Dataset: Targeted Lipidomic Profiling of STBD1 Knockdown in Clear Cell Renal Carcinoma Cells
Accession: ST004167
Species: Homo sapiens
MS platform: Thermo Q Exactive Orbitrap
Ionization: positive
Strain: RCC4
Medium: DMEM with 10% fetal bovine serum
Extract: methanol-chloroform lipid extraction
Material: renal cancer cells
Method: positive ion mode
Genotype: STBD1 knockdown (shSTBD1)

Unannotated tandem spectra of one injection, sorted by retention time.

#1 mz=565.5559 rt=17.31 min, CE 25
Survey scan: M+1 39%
minor (up to 10%): [548.6098 127.1481 113.1328 109.1020 97.1021 95.0862 83.0863 81.0707]
intermediate (10 to 50%): [99.1175]
dominant (over 50%): [565.5511 85.1019]

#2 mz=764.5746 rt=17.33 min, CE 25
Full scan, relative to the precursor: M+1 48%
dominant (over 50%): [102.1283]

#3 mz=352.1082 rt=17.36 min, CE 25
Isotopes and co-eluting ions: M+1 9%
minor (up to 10%): [97.4864]
intermediate (10 to 50%): [97.4796]
dominant (over 50%): [102.1283]

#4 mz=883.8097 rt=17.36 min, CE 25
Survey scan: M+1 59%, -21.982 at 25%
minor (up to 10%): [738.6206 597.9313 580.5066 580.4229 383.7304 372.9265 350.8132 207.8819 77.9032]
dominant (over 50%): [883.8077]

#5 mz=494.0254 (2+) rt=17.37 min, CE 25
intermediate (10 to 50%): [706.7378 660.6780 565.6400 494.0227 473.0065 353.3702 331.8508 327.3734 184.1445 141.1024 97.4807]
dominant (over 50%): [705.7347 472.5043 282.3155]

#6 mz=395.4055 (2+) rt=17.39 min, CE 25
minor (up to 10%): [732.7420 389.8561 358.3658 338.3509 331.0515 319.1618 160.1209 102.2301]
intermediate (10 to 50%): [387.3942 337.8510 97.4823]
dominant (over 50%): [395.4056 386.8918]

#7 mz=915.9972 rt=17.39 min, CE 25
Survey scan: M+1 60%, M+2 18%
minor (up to 10%): [851.7629 701.3153 693.3525 472.0090 78.8736]
intermediate (10 to 50%): [522.5956 394.4049]
dominant (over 50%): [915.9949]

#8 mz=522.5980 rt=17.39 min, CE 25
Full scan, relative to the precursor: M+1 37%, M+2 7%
minor (up to 10%): [461.4998 184.0740 116.0537 93.9595]
dominant (over 50%): [522.5983]

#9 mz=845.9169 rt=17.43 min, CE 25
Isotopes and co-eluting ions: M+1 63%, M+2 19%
minor (up to 10%): [93.9905]
dominant (over 50%): [845.9165 324.3263]

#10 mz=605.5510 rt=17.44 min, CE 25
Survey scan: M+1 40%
minor (up to 10%): [293.2838 265.2532 135.1167 111.1175 107.0857]
intermediate (10 to 50%): [123.1172 121.1011 109.1017 97.1017 95.0860 85.1017 83.0862 81.0707]
dominant (over 50%): [605.5496]

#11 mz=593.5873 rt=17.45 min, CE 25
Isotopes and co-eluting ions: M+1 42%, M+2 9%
minor (up to 10%): [127.1483 113.1329 97.1016 95.0858 83.0862]
intermediate (10 to 50%): [99.1174]
dominant (over 50%): [593.5853 85.1019]

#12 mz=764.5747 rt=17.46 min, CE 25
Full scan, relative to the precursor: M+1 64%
dominant (over 50%): [102.1283]

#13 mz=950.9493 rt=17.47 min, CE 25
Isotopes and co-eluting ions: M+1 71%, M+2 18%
minor (up to 10%): [582.7361]
intermediate (10 to 50%): [85.1019]
dominant (over 50%): [102.1283]

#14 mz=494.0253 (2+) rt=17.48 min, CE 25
intermediate (10 to 50%): [706.7339 660.6794 565.6382 494.0248 485.5107 473.0047 456.9831 353.3715 327.3736 141.1022 97.4819]
dominant (over 50%): [705.7349 472.5041 282.3157]

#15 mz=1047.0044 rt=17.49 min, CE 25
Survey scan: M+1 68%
minor (up to 10%): [85.1017]
dominant (over 50%): [102.1283]

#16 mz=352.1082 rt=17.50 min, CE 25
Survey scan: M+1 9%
dominant (over 50%): [102.1282]

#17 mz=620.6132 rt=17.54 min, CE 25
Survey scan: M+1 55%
minor (up to 10%): [297.1354 247.9277 230.2122 155.1549 88.8726]
dominant (over 50%): [620.6132]

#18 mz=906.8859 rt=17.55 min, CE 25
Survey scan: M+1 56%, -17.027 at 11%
intermediate (10 to 50%): [398.7279 376.9282 267.7808 184.8588 99.1173 95.0864]
dominant (over 50%): [633.5947 605.5495 385.3215 85.1019]

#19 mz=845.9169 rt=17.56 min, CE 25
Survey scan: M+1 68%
minor (up to 10%): [826.8262 817.9211 276.2286 93.9912 93.9854 87.0786]
dominant (over 50%): [845.9161 324.3264]

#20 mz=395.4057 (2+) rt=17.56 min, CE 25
minor (up to 10%): [616.0136 596.6895 522.5977 337.8500 85.6469]
intermediate (10 to 50%): [387.3938 97.4816]
dominant (over 50%): [395.4056 386.8917]

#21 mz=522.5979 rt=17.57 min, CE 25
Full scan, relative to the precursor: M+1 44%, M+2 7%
minor (up to 10%): [397.9250 377.2262 229.8780 184.0732 180.0046 167.1048 161.9419]
dominant (over 50%): [522.5976]

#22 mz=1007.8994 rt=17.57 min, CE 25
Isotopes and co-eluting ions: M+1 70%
minor (up to 10%): [725.6444 703.6644 690.6412 627.5248 580.4876 342.0931 204.8528 157.0672 115.1308 111.9894 95.0862]
dominant (over 50%): [1007.8959]

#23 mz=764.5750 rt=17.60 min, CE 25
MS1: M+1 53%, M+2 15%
dominant (over 50%): [102.1282]

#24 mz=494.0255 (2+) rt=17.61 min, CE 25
intermediate (10 to 50%): [706.7322 660.6763 565.6394 494.0223 485.5094 473.0050 353.3702 327.3737 184.1440 141.1024 97.4811]
dominant (over 50%): [705.7363 472.5043 282.3156]

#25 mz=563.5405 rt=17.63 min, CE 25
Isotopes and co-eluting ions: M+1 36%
intermediate (10 to 50%): [338.6680 269.1655 81.0703]
dominant (over 50%): [563.5352 97.1018 85.1018]

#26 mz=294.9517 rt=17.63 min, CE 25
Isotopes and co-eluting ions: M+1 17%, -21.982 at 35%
intermediate (10 to 50%): [277.2168 119.0853 83.0859 81.0707]
dominant (over 50%): [294.9522]

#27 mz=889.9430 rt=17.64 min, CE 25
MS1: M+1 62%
minor (up to 10%): [548.6150 98.8831 98.8758]
intermediate (10 to 50%): [368.3524 340.3208]
dominant (over 50%): [889.9424]

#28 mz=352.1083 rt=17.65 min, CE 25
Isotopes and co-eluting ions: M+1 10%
dominant (over 50%): [102.1282]

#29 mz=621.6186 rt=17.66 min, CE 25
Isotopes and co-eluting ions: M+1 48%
minor (up to 10%): [155.8900]
intermediate (10 to 50%): [336.7205]
dominant (over 50%): [621.6196 85.1018]

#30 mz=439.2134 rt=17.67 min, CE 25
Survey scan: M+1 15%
minor (up to 10%): [229.9800 97.4859]
intermediate (10 to 50%): [97.4790 88.1127]
dominant (over 50%): [102.1283]
